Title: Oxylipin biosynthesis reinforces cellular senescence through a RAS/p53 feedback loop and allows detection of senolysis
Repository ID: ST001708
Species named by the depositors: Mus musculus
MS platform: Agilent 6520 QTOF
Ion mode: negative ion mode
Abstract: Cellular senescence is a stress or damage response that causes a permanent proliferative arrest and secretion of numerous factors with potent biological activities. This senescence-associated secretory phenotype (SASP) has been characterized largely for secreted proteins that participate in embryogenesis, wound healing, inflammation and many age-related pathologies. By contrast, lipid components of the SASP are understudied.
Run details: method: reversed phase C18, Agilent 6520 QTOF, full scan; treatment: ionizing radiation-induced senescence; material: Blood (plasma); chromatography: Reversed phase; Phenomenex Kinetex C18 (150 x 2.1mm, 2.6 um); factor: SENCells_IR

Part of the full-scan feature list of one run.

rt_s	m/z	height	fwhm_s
1542	784.509	1.5e3	11
1542	872.564	1.5e3	21
1542	321.174	1.2e3	12
1542	621.476	1.1e3	6
1542	187.061	1.0e3	8
1542	429.330	1.0e3	16
1542	916.597	8.3e2	9
1543	167.071	1.7e3	55
1543	609.491	1.2e3	24
1543	167.102	1.2e3	7
1543	591.491	1.1e3	10
1543	637.491	9.7e2	12
1543	131.035	9.5e2	12
1543	235.126	7.9e2	10
1543	779.577	7.8e2	8
1544	137.094	2.0e3	26
1544	729.590	1.9e3	46
1544	737.547	1.4e3	24
1544	163.111	8.8e2	10
1545	498.916	1.6e3	70
1545	1036.993	1.6e3	24
1545	541.378	1.6e3	8
1545	842.556	1.3e3	9
1545	611.443	1.3e3	11
1545	819.570	1.3e3	5
1545	215.140	1.2e3	8
1545	813.518	1.2e3	15
1545	761.551	1.1e3	17
1545	845.522	9.4e2	10
1545	951.641	9.0e2	9
1545	742.520	8.8e2	15
1545	770.863	8.6e2	21
1546	195.135	2.2e3	22
1547	817.545	2.2e3	21
1547	95.050	2.2e3	211
1547	123.081	2.1e3	42
1547	125.095	2.0e3	117
1547	1055.947	1.7e3	60
1547	686.529	1.7e3	28
1547	236.107	1.0e3	10
1547	795.561	8.3e2	13
1548	491.364	1.9e3	12
1548	341.223	1.6e3	12
1548	215.128	1.5e3	8
1548	1028.755	1.3e3	19
1548	783.502	1.2e3	9
1548	775.567	1.0e3	12
1548	514.893	9.3e2	44
1548	1122.814	7.7e2	9
1549	523.418	1.2e3	21
1549	984.814	1.1e3	22
1549	494.418	9.8e2	7
1549	803.583	8.4e2	9
1550	131.070	1.8e3	53
1550	411.328	1.3e3	15
1550	607.495	1.3e3	18
1550	496.437	1.1e3	8
1550	143.102	1.0e3	9
1551	725.510	2.3e3	30
1551	541.368	2.0e3	11
1551	785.509	1.9e3	11
1551	639.463	1.9e3	10
1551	655.438	1.6e3	11
1551	871.561	1.5e3	18
1551	569.365	1.5e3	16
1551	858.596	1.4e3	12
1551	185.085	1.2e3	7
1551	809.569	1.2e3	9
1551	287.994	1.2e3	48
1551	648.483	1.2e3	24
1551	1065.797	1.2e3	11
1551	804.512	1.1e3	12
1551	673.480	9.6e2	6
1552	423.364	2.0e3	6
1552	111.077	1.7e3	36
1552	764.526	1.3e3	11
1552	1064.817	1.3e3	36
1552	693.552	1.1e3	12
1552	534.487	1.0e3	17
1552	477.388	1.0e3	11
1552	567.420	9.2e2	7
1553	167.106	1.8e3	10
1553	143.035	1.7e3	105
1553	211.131	1.6e3	6
1553	151.075	1.6e3	59
1553	133.052	1.5e3	70
1553	135.079	1.1e3	36
1553	437.345	1.1e3	11
1553	709.942	9.9e2	45
1555	257.162	1.9e3	8
1555	983.807	1.8e3	23
1555	844.532	1.8e3	43
1555	671.456	1.6e3	8
1555	403.318	1.6e3	17
1555	1042.817	1.1e3	8
1555	925.834	9.3e2	14
1556	577.481	1.3e3	35
1556	185.081	1.1e3	19
1556	93.033	8.3e2	21
1557	157.086	2.2e3	54
1557	181.121	2.0e3	21
1557	165.126	1.4e3	18
1557	123.045	1.1e3	27
1557	165.090	1.1e3	18
1557	279.232	1.1e3	7
1557	131.035	9.8e2	72
1557	721.554	9.0e2	12
1557	1029.753	8.6e2	17
1558	204.970	2.3e3	49
1558	1090.837	2.3e3	42
1558	491.369	1.9e3	10
1558	241.137	1.8e3	9
1558	1016.812	1.8e3	37
1558	669.455	1.6e3	4
1558	764.537	1.5e3	6
1558	829.524	1.2e3	14
1558	917.567	1.0e3	7
1558	1096.789	1.0e3	24
1558	913.594	1.0e3	12
1558	923.643	1.0e3	10
1559	868.599	1.7e3	15
1559	381.326	1.7e3	14
1559	297.251	1.7e3	11
1559	151.110	1.3e3	96
1559	449.356	9.1e2	14
1559	691.539	7.7e2	21
1560	167.140	1.4e3	16
1560	190.945	1.2e3	53
1560	181.084	9.2e2	8
1560	710.489	8.7e2	12
1560	705.564	8.1e2	13
1561	655.453	1.7e3	17
1561	711.486	1.5e3	12
1561	839.582	1.5e3	10
1561	834.532	1.3e3	16
1561	594.504	1.2e3	16
1561	443.342	1.2e3	10
1561	845.669	1.2e3	13
1561	969.628	1.2e3	32
1561	815.509	1.1e3	12
1561	982.172	1.0e3	20
1561	781.568	1.0e3	9
1561	935.696	8.4e2	9
1562	137.060	1.7e3	182
1562	321.175	1.4e3	9
1562	753.554	8.7e2	12
1563	139.109	2.1e3	203
1563	329.285	1.5e3	15
1563	621.491	1.1e3	33
1563	807.598	8.4e2	14
1563	89.025	8.2e2	10
1563	551.424	7.8e2	9
1563	179.137	7.8e2	6
1564	736.530	2.0e3	89
1564	755.554	1.9e3	6
1564	764.527	1.7e3	19
1564	615.332	1.6e3	12
1564	915.606	1.4e3	9
1564	665.501	1.2e3	20
1564	881.579	1.2e3	12
1564	916.592	1.1e3	16
1564	1065.800	9.5e2	7
1564	1092.834	9.0e2	5
1565	579.482	1.5e3	39
1565	209.116	1.2e3	9
1565	537.424	1.1e3	7
1565	765.553	9.9e2	7
1566	185.186	1.5e3	18
1566	425.332	1.3e3	19
1566	595.492	1.0e3	6
1566	209.186	8.8e2	9
1566	761.527	7.8e2	11
1567	595.474	1.8e3	14
1567	293.176	1.7e3	42
1567	460.330	1.5e3	57
1567	1028.760	1.3e3	21
1567	819.567	1.3e3	8
1567	921.630	1.1e3	12
1567	774.539	1.1e3	8
1567	760.540	1.1e3	8
1567	909.661	9.7e2	8
1567	429.335	8.8e2	15
1568	120.041	1.8e3	15
1568	409.331	1.8e3	18
1568	341.232	1.5e3	6
1568	737.549	1.2e3	12
1568	494.425	1.1e3	32
1568	739.551	1.1e3	31
1568	635.505	1.1e3	12
1568	721.569	1.1e3	7
1569	221.155	2.1e3	46
1569	265.250	1.9e3	10
1569	591.502	1.6e3	14
1569	327.234	1.5e3	14
1569	794.558	1.4e3	9
1570	639.466	2.0e3	8
1570	609.477	2.0e3	18
1570	495.404	1.7e3	9
1570	823.610	1.4e3	6
1570	835.566	1.3e3	10
1570	842.562	1.3e3	15
1570	885.569	1.1e3	11
1570	768.510	1.1e3	12
1570	770.864	8.3e2	17
1570	913.597	8.1e2	9
1571	173.080	1.3e3	22
1571	441.311	1.2e3	10
1571	163.111	1.1e3	24
1571	534.478	1.1e3	9
1571	735.557	9.7e2	21
1571	552.486	9.7e2	13
1571	633.504	8.6e2	9
1571	469.326	8.0e2	9
1572	195.136	2.2e3	8
1572	507.425	1.8e3	31
1572	609.493	1.3e3	8
1572	510.449	1.3e3	11
1572	577.491	1.3e3	8
1572	167.140	1.2e3	34
1572	710.479	1.2e3	42
1572	184.179	1.1e3	18
1572	109.030	1.0e3	67
1572	84.011	9.0e2	7
1572	118.058	8.9e2	11
1572	565.445	7.8e2	11
1573	805.530	1.8e3	11
1573	343.207	1.6e3	12
1573	355.217	1.5e3	10
1573	555.414	1.5e3	6
1573	870.547	1.3e3	13
1573	453.314	1.1e3	10
1573	909.638	1.1e3	12
1573	916.607	1.1e3	48
1573	285.144	1.0e3	6
1573	693.543	1.0e3	5
1573	879.641	9.5e2	22
1574	143.069	2.0e3	83
1574	157.050	1.6e3	36
1574	129.088	1.6e3	6
1574	521.433	1.3e3	12
1574	139.039	1.1e3	35
1574	851.633	9.1e2	9
1575	409.322	1.5e3	21
1575	174.966	1.3e3	15
1575	1122.015	1.0e3	63
1575	740.537	8.8e2	30
1576	1036.992	1.4e3	31
1576	479.383	1.2e3	13
1576	775.563	1.2e3	7
1576	247.120	1.2e3	18
1576	819.568	1.1e3	6
1576	916.591	9.5e2	7
1576	461.351	9.1e2	6
1577	843.530	2.2e3	27
1577	159.068	1.8e3	40
1577	751.552	1.1e3	19
1577	623.497	1.1e3	13
1578	84.014	1.2e3	9
1578	730.591	9.2e2	12
1579	297.254	1.9e3	15
1579	495.414	1.5e3	16
1579	871.557	1.5e3	17
1579	431.335	1.5e3	9
1579	639.479	1.4e3	15
1579	837.568	1.4e3	12
1579	830.540	1.1e3	11
1579	763.552	1.1e3	8
1580	179.105	1.4e3	19
1580	425.324	1.2e3	9
1580	803.590	1.2e3	18
1580	760.527	9.9e2	9
1580	443.347	9.8e2	18
1580	465.403	9.5e2	10
1580	353.337	8.7e2	13
1581	491.328	1.5e3	8
1581	109.029	8.2e2	7
1582	471.279	1.3e3	12
1582	315.147	1.3e3	15
1582	321.178	1.2e3	13
1582	594.495	1.1e3	13
1582	183.068	1.0e3	7
1582	693.557	9.7e2	6
1582	834.538	9.4e2	9
1583	432.344	7.6e2	12
1584	123.081	1.5e3	42
1584	89.027	1.2e3	40
1584	577.485	1.0e3	6
1584	429.217	9.0e2	11
1585	257.172	2.2e3	21
1585	819.556	1.3e3	17
1585	842.574	1.3e3	19
1585	776.430	1.3e3	32
1585	807.565	1.3e3	13
1585	359.301	1.1e3	5
1585	768.526	1.0e3	10
1585	788.550	7.6e2	9
1586	869.533	1.4e3	9
1586	341.238	9.5e2	9
1586	441.316	7.7e2	11
1587	1055.949	1.7e3	43
1587	361.155	1.6e3	42
1587	165.091	1.2e3	20
1587	721.571	7.6e2	12
1588	608.231	1.6e3	18
1588	241.146	1.5e3	9
1588	832.493	1.4e3	24
1588	804.508	1.4e3	27
1588	173.079	1.0e3	6
1588	955.629	1.0e3	13
1588	695.581	8.8e2	11
1588	823.641	8.7e2	8
1588	913.578	8.5e2	9
1589	514.894	1.0e3	32
1590	428.219	2.2e3	43
1590	718.531	1.9e3	34
1590	523.434	1.4e3	13
1590	475.326	1.1e3	14
1590	118.059	9.3e2	21
1591	907.542	2.1e3	12
1591	838.565	2.1e3	59
1591	899.580	1.6e3	51
1591	609.490	1.6e3	14
1591	873.562	1.4e3	27
1591	927.592	1.2e3	29
1591	594.487	8.8e2	7
1591	951.647	8.4e2	21
1592	211.134	1.7e3	14
1592	1112.983	1.1e3	194
1593	109.065	1.4e3	70
1593	429.219	1.3e3	18
1593	479.409	1.3e3	10
1593	730.591	1.2e3	30
1593	163.108	8.3e2	12
1594	432.143	1.9e3	37
1594	969.603	1.3e3	14
1594	843.534	1.2e3	15
1594	947.592	1.2e3	6
1594	403.313	1.2e3	12
1594	779.550	1.1e3	11
1594	227.156	1.1e3	8
1595	1045.588	2.1e3	28
1595	181.120	1.6e3	23
1595	437.366	1.2e3	9
1595	805.529	1.0e3	12
1595	114.065	8.9e2	20
1595	477.392	8.5e2	13
1595	707.560	8.1e2	16
1595	825.623	7.6e2	9
1596	507.438	1.8e3	6
1596	153.054	1.2e3	11
1596	621.499	9.9e2	17
1596	657.440	9.4e2	26
1596	109.029	8.4e2	12
1597	755.538	1.7e3	11
1597	623.483	1.5e3	5
1597	495.402	1.2e3	7
1597	831.527	1.2e3	9
1598	431.341	1.9e3	10
1598	509.425	1.6e3	21
1598	131.070	1.6e3	32
1598	381.326	1.3e3	10
1598	167.070	1.2e3	17
1599	465.410	1.4e3	9
1599	197.141	1.3e3	12
1599	577.494	1.1e3	12
1599	223.165	9.9e2	11
1599	494.428	7.6e2	14
1600	681.330	2.1e3	8
1600	1046.595	1.5e3	34
1600	653.495	1.1e3	4
1600	794.543	1.1e3	12
1600	783.529	9.8e2	7
1600	945.567	9.6e2	8
1600	916.593	9.4e2	21
1600	673.501	7.5e2	12
1601	171.098	1.9e3	15
1601	179.107	1.1e3	20
1601	410.323	1.0e3	12
1601	285.271	9.3e2	11
1602	195.135	1.9e3	9
1602	736.521	1.4e3	13
1602	607.499	1.2e3	42
1602	93.033	9.5e2	55
1602	359.311	8.8e2	8
1603	764.530	1.6e3	45
1603	868.593	1.4e3	14
1603	651.492	1.1e3	11
1603	439.316	1.1e3	12
1603	679.549	7.8e2	9
1603	429.335	7.7e2	6
1604	747.621	2.2e3	31
1604	840.587	1.6e3	9
1604	577.471	1.1e3	13
1604	693.565	1.1e3	7
1604	579.474	1.0e3	8
1605	591.493	1.2e3	17
1605	304.236	1.2e3	21
1605	609.499	9.9e2	11
1606	200.120	1.9e3	54
1606	775.591	1.7e3	12
